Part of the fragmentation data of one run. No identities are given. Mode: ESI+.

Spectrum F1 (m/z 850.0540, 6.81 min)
231.1781 23%
256.8998 26%
319.1658 32%
337.0797 22%
342.9450 20%
351.0133 19%
446.9560 19%
563.9344 20%
593.9254 24%
675.9654 38%
676.9850 22%
807.9217 30%
807.9996 100%
850.0466 73%

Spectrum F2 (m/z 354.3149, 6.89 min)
77.0089 44%
95.0179 52%
131.0749 47%
145.0996 48%
216.0297 46%
230.1257 64%
310.9928 62%
311.1688 49%
313.2714 70%
331.1327 68%
331.2791 86%
331.3000 100%
332.3030 87%
333.3146 76%

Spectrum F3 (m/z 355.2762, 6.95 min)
111.1160 20%
113.1143 20%
280.9924 17%
284.9440 19%
285.0529 17%
313.2590 19%
313.2814 22%
313.3026 19%
316.2845 19%
331.3065 60%
333.2695 19%
343.0386 19%
353.2700 17%
355.2768 100%

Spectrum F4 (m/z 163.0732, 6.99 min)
105.0365 100%
116.0021 20%
149.8467 20%

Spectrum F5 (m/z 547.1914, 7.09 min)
233.0771 19%
234.0770 5%
250.9142 8%
311.2495 6%
337.0422 15%
337.1051 100%
338.1028 21%
339.0308 7%
339.1084 6%
353.0936 5%

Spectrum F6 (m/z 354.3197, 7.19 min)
99.0601 23%
147.0827 29%
153.1611 22%
163.0712 34%
222.0508 26%
230.1501 23%
281.1207 30%
311.0559 19%
313.2944 35%
331.2189 28%
331.3014 100%
332.2960 21%
349.3105 21%
354.3209 49%

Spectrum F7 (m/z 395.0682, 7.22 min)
149.1347 20%
198.1218 6%
229.1935 21%
337.0955 100%
338.0952 24%
339.1086 27%
339.3657 7%
350.1974 13%
376.1949 14%
377.3244 33%
392.9840 5%

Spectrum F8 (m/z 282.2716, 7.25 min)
93.0656 54%
95.0792 66%
107.0858 85%
111.0842 59%
125.0955 66%
149.1379 73%
157.1495 71%
165.1281 57%
185.1712 71%
199.1693 100%
212.2355 65%
247.2472 97%
265.2528 81%
266.2060 58%

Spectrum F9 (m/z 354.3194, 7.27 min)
97.0449 36%
97.0980 31%
165.0658 19%
195.1305 21%
264.2688 26%
288.9653 20%
296.2314 28%
331.2382 24%
331.2773 59%
331.3092 80%
332.3053 44%
349.3072 33%
352.3742 22%
354.3145 100%

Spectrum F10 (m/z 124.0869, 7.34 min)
123.0539 3%
123.0928 4%
124.0850 100%

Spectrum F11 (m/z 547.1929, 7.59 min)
109.0750 7%
212.1921 5%
233.0806 24%
283.0193 6%
337.0007 5%
337.1019 100%
337.2070 5%
338.0998 16%
338.1306 11%
407.3279 7%
486.1269 5%

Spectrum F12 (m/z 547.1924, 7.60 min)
221.0599 4%
233.0773 28%
234.0299 4%
325.2444 5%
337.1067 100%
338.1167 21%
407.0597 5%

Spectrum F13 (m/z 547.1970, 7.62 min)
233.0804 26%
333.0367 5%
337.0239 6%
337.0988 100%
338.0111 6%
338.0468 8%
338.1184 21%
339.1031 5%
390.2917 5%

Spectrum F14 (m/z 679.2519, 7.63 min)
337.1054 49%
338.1048 11%
365.1370 100%
366.1417 22%

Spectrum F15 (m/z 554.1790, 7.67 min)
223.0598 49%
224.0680 12%
265.0060 12%
285.0043 23%
297.0747 28%
299.0225 11%
299.0623 15%
300.0565 13%
303.0177 10%
355.0726 60%
371.1040 100%
372.0798 26%
373.1004 16%
445.0916 11%

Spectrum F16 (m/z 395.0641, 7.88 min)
183.0972 16%
261.0981 15%
282.7615 11%
287.0063 17%
306.8202 6%
326.2050 12%
337.0579 11%
337.0976 100%
338.1084 10%
339.1122 8%
339.1790 5%
353.0685 13%
391.1883 7%

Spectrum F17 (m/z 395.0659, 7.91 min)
82.9433 18%
233.1748 18%
261.1258 10%
261.2638 9%
285.0719 11%
303.1812 14%
329.2469 9%
334.3144 10%
337.1009 100%
338.0761 22%
338.1024 29%
338.1794 14%
340.0608 8%
393.2123 10%

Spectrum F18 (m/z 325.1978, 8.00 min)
148.9583 13%
207.2343 6%
253.9551 12%
261.8722 15%
266.2412 6%
267.1424 12%
279.2204 10%
309.2188 12%
323.1568 10%
323.2122 15%
325.1958 100%

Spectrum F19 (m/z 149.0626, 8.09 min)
105.0235 14%
149.0591 100%

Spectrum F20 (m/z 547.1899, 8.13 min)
74.9378 6%
205.0954 5%
233.0607 6%
233.0842 8%
235.0588 7%
249.1079 5%
261.1006 6%
337.0536 17%
337.1012 100%
338.0761 7%
338.1011 13%
342.9202 7%
347.2578 7%
380.7748 6%

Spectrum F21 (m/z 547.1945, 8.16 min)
135.0035 4%
153.1339 8%
233.0750 19%
277.2033 7%
307.1639 9%
337.1088 100%
337.9978 4%
338.0815 10%
338.1117 16%
487.3151 6%
523.3406 9%

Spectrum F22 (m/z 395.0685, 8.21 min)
167.0710 8%
216.1795 11%
221.0914 17%
258.9637 13%
298.0115 10%
302.2987 9%
311.2499 16%
335.0604 11%
336.1853 12%
337.1086 100%
353.2857 13%
393.4276 8%

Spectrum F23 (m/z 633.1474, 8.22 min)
223.0356 7%
223.0665 8%
234.1205 8%
251.2055 9%
268.9990 7%
285.0056 7%
288.7984 8%
337.1002 19%
356.0186 7%
357.0572 10%
372.0906 10%
374.0088 8%
374.0846 9%
633.1516 100%

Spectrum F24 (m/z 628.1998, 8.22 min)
207.0321 21%
223.0626 48%
225.0466 39%
268.0012 21%
285.0171 35%
301.0484 29%
355.0757 33%
356.0419 25%
358.0711 32%
371.0872 100%
372.1057 38%
373.0815 32%
430.0750 26%
445.1105 24%

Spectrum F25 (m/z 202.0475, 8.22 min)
91.0580 100%

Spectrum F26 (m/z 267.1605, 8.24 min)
97.3662 100%

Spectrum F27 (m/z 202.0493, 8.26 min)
87.0307 15%
158.9836 13%
159.0717 13%
174.0248 13%
202.0505 100%

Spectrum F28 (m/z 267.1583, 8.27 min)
80.9464 63%
219.1254 28%
245.9968 42%
249.1325 100%

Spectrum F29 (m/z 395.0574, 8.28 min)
104.9629 5%
129.9994 22%
227.1627 8%
280.8756 8%
337.0114 14%
337.1039 100%
338.1056 34%
352.2520 24%
354.1865 17%
361.1753 21%
378.3434 14%
387.2724 8%
393.2036 16%
393.2975 17%

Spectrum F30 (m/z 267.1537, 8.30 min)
115.8862 35%
179.0168 100%
231.1340 84%
261.9333 70%
264.0018 49%

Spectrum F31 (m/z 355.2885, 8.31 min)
117.0709 13%
147.0844 30%
309.9474 35%
313.2684 22%
331.1563 25%
331.3011 100%
332.2752 19%
349.3089 44%
350.2491 19%
353.1963 9%

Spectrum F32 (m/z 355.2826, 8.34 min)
222.0436 12%
235.2287 13%
280.1875 5%
294.0894 9%
353.0728 10%
353.2214 17%
355.2799 100%

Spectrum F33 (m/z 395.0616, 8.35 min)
82.9253 12%
82.9426 9%
99.1130 13%
163.1435 15%
253.8265 11%
301.2403 11%
331.1840 11%
337.0457 16%
337.1045 100%
338.0980 18%
377.3207 12%
392.9931 8%
393.0523 9%
393.2941 13%

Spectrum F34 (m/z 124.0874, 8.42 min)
105.9425 5%
124.0867 100%

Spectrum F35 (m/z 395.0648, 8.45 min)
131.0760 16%
189.1544 16%
249.0424 12%
251.0894 8%
303.0448 8%
333.2087 12%
337.0013 8%
337.0297 12%
337.1073 100%
338.0883 12%
338.1097 14%
338.3414 9%
377.3108 26%
378.3376 8%

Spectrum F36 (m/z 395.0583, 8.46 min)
97.1006 17%
105.0725 12%
133.1021 18%
149.0690 12%
149.1357 12%
261.1136 10%
337.0507 11%
337.1034 100%
338.0972 31%
359.2135 15%
377.3261 25%
379.3204 10%
393.1363 12%
393.3025 22%

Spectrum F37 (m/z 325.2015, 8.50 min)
83.0834 23%
159.0684 17%
256.9275 18%
266.2681 22%
281.0308 7%
289.0930 18%
325.2026 100%

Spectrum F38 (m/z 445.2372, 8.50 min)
179.0417 13%
233.0741 15%
275.0981 16%
290.7775 11%
315.1073 7%
316.0882 10%
324.8604 10%
333.1131 18%
429.0560 7%
442.9085 10%
443.2546 13%
443.3145 25%
445.2387 100%

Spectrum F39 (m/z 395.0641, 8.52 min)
83.0618 13%
184.1468 11%
191.0174 4%
216.0983 10%
275.1877 8%
275.2747 8%
292.7887 11%
311.7784 11%
327.0375 8%
337.1057 100%
338.1107 8%
368.2120 5%
373.7911 5%
377.3318 15%

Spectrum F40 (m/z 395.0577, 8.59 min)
106.9977 15%
147.1073 27%
178.1012 32%
241.1953 24%
267.1342 23%
327.0483 28%
337.0488 44%
337.1066 100%
338.0819 20%
339.1041 16%
357.1995 23%
377.2324 18%
393.2330 21%
393.3003 18%

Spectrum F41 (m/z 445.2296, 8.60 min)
163.0753 24%
179.0091 22%
189.0875 21%
233.0523 16%
233.0737 39%
259.0355 25%
315.0909 26%
337.1117 18%
389.1603 51%
393.3557 27%
442.2742 16%
443.2583 18%
443.3470 28%
445.2305 100%

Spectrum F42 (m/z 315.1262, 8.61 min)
105.0076 15%
105.0377 23%
149.0237 10%
149.0572 100%
150.0454 11%
150.0643 13%
278.1060 10%
296.0904 11%
305.7042 4%
311.9651 6%

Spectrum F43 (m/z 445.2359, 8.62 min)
84.0861 22%
170.0723 14%
179.0643 19%
189.1337 14%
233.0753 22%
241.0907 15%
260.0325 11%
276.2559 11%
277.0183 16%
360.0224 13%
377.0154 13%
389.1398 14%
443.3731 14%
445.2302 100%

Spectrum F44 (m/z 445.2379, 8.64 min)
91.0589 22%
184.9414 14%
223.0726 23%
233.0746 10%
289.0947 20%
315.1033 34%
333.1003 17%
333.1293 9%
340.9190 13%
373.8061 15%
389.1801 21%
390.1807 47%
443.3259 28%
445.2325 100%

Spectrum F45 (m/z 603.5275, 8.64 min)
97.0956 22%
166.1745 19%
175.1355 20%
235.2137 18%
261.1201 33%
261.2374 18%
267.2369 22%
277.2690 17%
295.2754 25%
323.2057 18%
337.1187 18%
365.1366 100%
366.1250 33%
527.4628 20%

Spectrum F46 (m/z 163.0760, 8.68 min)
105.0279 100%

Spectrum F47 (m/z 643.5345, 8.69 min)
115.0805 11%
119.1059 10%
218.0436 9%
233.1786 12%
277.2073 8%
283.2741 9%
315.1263 10%
325.2138 10%
328.1510 10%
337.1008 17%
365.1452 15%
641.4537 11%
641.5278 22%
643.5295 100%

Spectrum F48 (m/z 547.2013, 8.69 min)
184.8840 11%
249.1360 7%
265.2599 9%
305.1516 8%
337.1009 100%
338.1123 31%
338.3690 5%
339.1093 14%
545.4654 8%

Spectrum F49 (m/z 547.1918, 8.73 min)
233.0438 11%
233.0804 24%
234.0642 9%
240.0976 12%
269.0046 10%
269.2147 10%
305.0769 9%
336.9120 11%
337.0242 15%
337.1060 100%
338.1026 24%
402.3840 8%
485.3482 14%
545.2686 8%

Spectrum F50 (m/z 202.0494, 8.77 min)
174.0651 8%
174.9808 12%
175.0726 7%
202.0502 100%

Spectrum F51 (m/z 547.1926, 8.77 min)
191.1602 10%
194.0171 10%
201.9051 8%
233.0360 10%
233.0814 10%
252.2607 7%
264.2758 9%
307.1211 7%
337.0045 7%
337.1046 100%
338.0589 9%
338.1103 38%
531.5190 10%
545.4090 7%

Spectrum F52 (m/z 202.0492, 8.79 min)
171.9549 14%
202.0460 100%

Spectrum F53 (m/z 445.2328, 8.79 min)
169.0887 17%
203.9628 6%
226.0367 6%
233.0633 19%
259.0405 12%
277.0939 18%
333.0923 12%
337.1151 23%
343.1498 9%
383.2957 11%
411.2727 17%
443.2160 9%
443.3271 20%
445.2384 100%

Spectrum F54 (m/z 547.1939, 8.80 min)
149.0628 15%
206.1164 9%
230.9936 8%
233.0769 24%
264.2486 7%
265.2698 10%
282.2841 7%
283.2418 8%
299.0514 8%
329.0390 8%
337.1070 100%
338.0713 17%
338.1011 42%
339.1290 10%

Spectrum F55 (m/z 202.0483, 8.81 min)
74.9490 4%
137.9647 10%
162.9116 7%
202.0517 100%

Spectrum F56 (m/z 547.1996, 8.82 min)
196.2086 8%
233.0663 24%
233.0913 9%
234.0875 12%
237.2368 9%
245.2210 8%
264.2621 8%
265.2652 6%
337.1002 100%
338.1002 9%
339.0617 11%
339.1257 6%
352.1006 8%
448.2214 15%

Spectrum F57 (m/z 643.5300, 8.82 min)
134.0916 48%
176.1341 55%
189.1082 52%
226.1401 42%
261.1305 43%
321.2027 58%
321.2406 40%
323.2965 37%
337.0971 100%
338.1158 45%
353.3328 46%
367.2897 43%
378.0092 46%
641.4678 41%

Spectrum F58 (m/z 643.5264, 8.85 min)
139.0195 50%
139.1556 56%
158.9588 72%
248.2558 45%
327.2068 68%
337.0404 34%
343.1583 39%
358.3094 46%
359.2575 59%
459.1461 56%
614.8558 42%
621.3426 44%
641.4299 51%
641.5222 100%

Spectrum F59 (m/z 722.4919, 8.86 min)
327.0749 22%
383.1386 35%
384.1495 16%
439.2038 54%
440.1978 14%
495.2647 67%
496.2684 18%
551.3248 24%
552.2992 18%
607.3543 24%
607.3987 29%
663.4572 97%
664.4536 51%
685.4393 100%

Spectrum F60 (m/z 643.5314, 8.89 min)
175.1264 5%
233.1775 4%
255.2379 7%
275.2043 6%
297.0597 4%
298.0948 5%
305.2826 5%
324.3032 5%
360.0298 4%
625.0209 7%
641.2839 5%
641.3552 6%
641.5094 22%
643.5319 100%

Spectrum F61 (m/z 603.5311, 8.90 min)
195.2149 22%
197.0055 15%
261.1046 33%
291.1839 16%
295.2617 15%
307.2672 15%
337.1117 23%
365.1388 100%
366.1396 26%
393.3580 21%
407.3222 26%
435.3135 20%
527.5062 18%
587.5287 19%

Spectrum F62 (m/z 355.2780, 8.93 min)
161.0263 45%
221.9951 47%
222.0514 100%
299.7387 26%
339.2189 26%
353.2459 21%

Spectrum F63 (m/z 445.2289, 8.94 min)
233.0783 17%
259.0244 48%
289.2064 23%
315.1029 22%
389.1714 17%
425.3672 22%
443.3157 45%
445.2251 100%

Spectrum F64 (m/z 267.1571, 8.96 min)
265.1400 100%

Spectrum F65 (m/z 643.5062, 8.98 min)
115.0736 26%
295.2628 24%
302.2283 22%
325.2025 28%
327.2214 19%
333.2424 24%
338.0402 24%
338.1115 26%
365.1290 29%
371.2315 22%
429.2086 21%
595.0344 24%
641.1832 23%
641.5068 100%

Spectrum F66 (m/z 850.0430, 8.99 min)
87.0425 16%
109.0867 15%
115.0798 20%
117.0934 28%
233.1767 17%
244.9224 17%
283.2595 100%
299.8866 17%
364.9865 16%
543.9001 15%
545.2575 20%
676.0138 26%
808.0105 43%
808.9575 18%

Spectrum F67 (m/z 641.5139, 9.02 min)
233.1677 11%
265.2504 6%
322.2802 7%
323.2610 6%
323.3024 16%
325.2050 8%
326.1893 6%
327.2289 6%
510.4745 6%
586.5295 6%
605.5474 7%
638.3983 6%
639.4918 9%
641.5150 100%

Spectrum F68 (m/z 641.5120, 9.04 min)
159.1128 8%
171.0181 5%
224.1632 7%
265.0034 4%
323.2838 7%
325.1967 17%
326.2052 6%
329.1808 6%
337.0601 5%
337.1028 16%
339.2859 5%
415.2117 5%
419.2679 6%
641.5063 100%

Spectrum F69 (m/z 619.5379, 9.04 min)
151.1119 17%
169.1601 17%
173.0774 18%
243.9492 19%
245.9195 19%
251.2357 22%
279.2482 17%
323.2956 100%
324.2929 47%
336.2532 22%
337.0835 26%
337.1085 23%
337.2750 97%
619.5440 55%

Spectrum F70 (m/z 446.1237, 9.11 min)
179.0688 31%
225.0421 54%
258.9597 30%
259.0238 22%
342.9961 29%
359.0067 22%
359.0352 100%
360.0392 32%
429.0702 87%
430.0863 71%
431.0950 31%
443.3346 21%
443.4125 21%
444.3428 33%

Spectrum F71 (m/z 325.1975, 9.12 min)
199.1199 13%
233.8924 11%
237.1327 12%
323.1618 13%
325.1998 100%

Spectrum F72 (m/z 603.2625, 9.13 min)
123.1032 14%
123.1142 16%
137.1271 17%
245.2342 18%
261.0895 20%
261.1132 39%
291.1569 13%
321.2887 18%
337.1122 28%
364.9950 14%
365.0847 14%
365.1371 100%
366.1326 22%
558.4997 13%

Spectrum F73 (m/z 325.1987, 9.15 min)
195.9878 4%
226.0141 2%
229.8581 14%
231.1702 13%
261.9034 6%
267.1695 10%
269.0693 6%
325.2024 100%

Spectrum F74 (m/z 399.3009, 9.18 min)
147.1179 13%
163.1532 16%
215.0014 15%
243.1930 6%
271.2413 10%
337.0936 8%
338.1110 16%
356.2042 11%
381.0258 9%
397.1591 10%
397.2687 12%
397.3136 9%
397.3747 25%
399.3055 100%

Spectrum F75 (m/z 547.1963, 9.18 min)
234.0785 23%
267.1589 18%
273.2647 15%
284.2756 20%
337.0608 60%
337.1084 100%
338.0828 45%
338.1116 29%
338.1284 24%
419.2349 23%
469.1393 9%
470.1125 28%
514.1341 12%
544.4321 16%

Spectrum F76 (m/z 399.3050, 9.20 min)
161.1199 42%
174.9993 58%
175.1425 69%
203.1589 49%
215.1472 70%
229.1895 45%
231.1967 33%
245.2186 35%
263.2669 41%
275.2755 30%
279.2209 36%
355.1631 25%
397.2119 25%
397.3884 100%

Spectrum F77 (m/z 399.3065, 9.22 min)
147.1169 11%
236.2592 10%
284.8202 7%
337.1030 17%
339.0899 8%
397.2810 6%
397.3875 20%
399.3122 100%

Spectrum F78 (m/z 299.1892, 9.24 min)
258.0161 6%
263.2253 13%
299.1884 100%

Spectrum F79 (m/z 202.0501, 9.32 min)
87.0282 24%
161.9610 7%
202.0500 100%

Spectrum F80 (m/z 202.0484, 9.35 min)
178.9529 9%
179.9644 7%
185.0441 7%
202.0503 100%

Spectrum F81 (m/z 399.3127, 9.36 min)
129.0479 75%
145.0943 66%
212.0155 25%
336.9686 71%
337.0956 41%
341.1151 100%

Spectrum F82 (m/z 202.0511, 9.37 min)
118.0547 4%
182.9658 11%
202.0485 100%

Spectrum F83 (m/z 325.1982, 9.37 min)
153.0757 15%
158.9837 6%
269.0409 5%
272.0678 15%
310.1357 27%
323.1542 32%
323.1892 15%
325.2013 100%

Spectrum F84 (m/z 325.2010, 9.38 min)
193.0395 72%
223.0873 44%
256.8598 52%
267.0581 23%
279.9041 28%
287.1707 52%
302.9178 55%
308.9590 41%
323.1929 100%

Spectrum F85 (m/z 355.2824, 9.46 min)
222.0526 15%
240.0661 4%
353.1826 13%
353.2715 14%
355.2779 100%

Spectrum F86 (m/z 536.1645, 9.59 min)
281.0534 12%
299.0621 100%
300.0653 34%
301.0639 17%
344.9832 15%
359.0301 12%
415.0355 17%
503.1058 35%
504.1119 20%
505.1180 12%
519.1400 26%
520.1332 20%
521.1354 16%
536.1580 30%

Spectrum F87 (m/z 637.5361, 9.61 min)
173.0882 6%
279.2464 6%
281.2500 5%
321.1743 6%
323.2234 6%
323.2896 19%
324.2710 10%
337.1006 7%
339.2899 8%
382.3642 11%
453.2971 6%
622.5680 7%
634.5443 6%
637.5357 100%

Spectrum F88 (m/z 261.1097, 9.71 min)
243.1252 7%
261.1131 100%

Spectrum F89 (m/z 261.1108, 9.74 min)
238.7368 4%
261.1103 100%

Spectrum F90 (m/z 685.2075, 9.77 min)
239.1039 20%
299.0536 28%
337.1140 21%
355.0669 51%
357.0760 21%
359.0164 47%
365.1406 19%
373.0444 19%
429.0960 53%
430.0588 21%
430.0972 24%
431.0922 22%
682.5504 31%
685.2076 100%

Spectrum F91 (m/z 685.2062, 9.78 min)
225.0291 21%
225.0479 22%
239.0934 31%
299.0663 32%
355.0723 70%
359.0288 36%
360.0321 44%
429.0858 46%
430.0646 23%
430.0974 23%
431.0895 21%
681.5634 43%
682.5834 85%
685.2139 100%

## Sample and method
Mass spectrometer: maXis
Study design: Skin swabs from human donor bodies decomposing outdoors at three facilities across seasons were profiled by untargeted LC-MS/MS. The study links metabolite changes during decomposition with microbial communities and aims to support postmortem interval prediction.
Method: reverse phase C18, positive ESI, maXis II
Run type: blank
Project: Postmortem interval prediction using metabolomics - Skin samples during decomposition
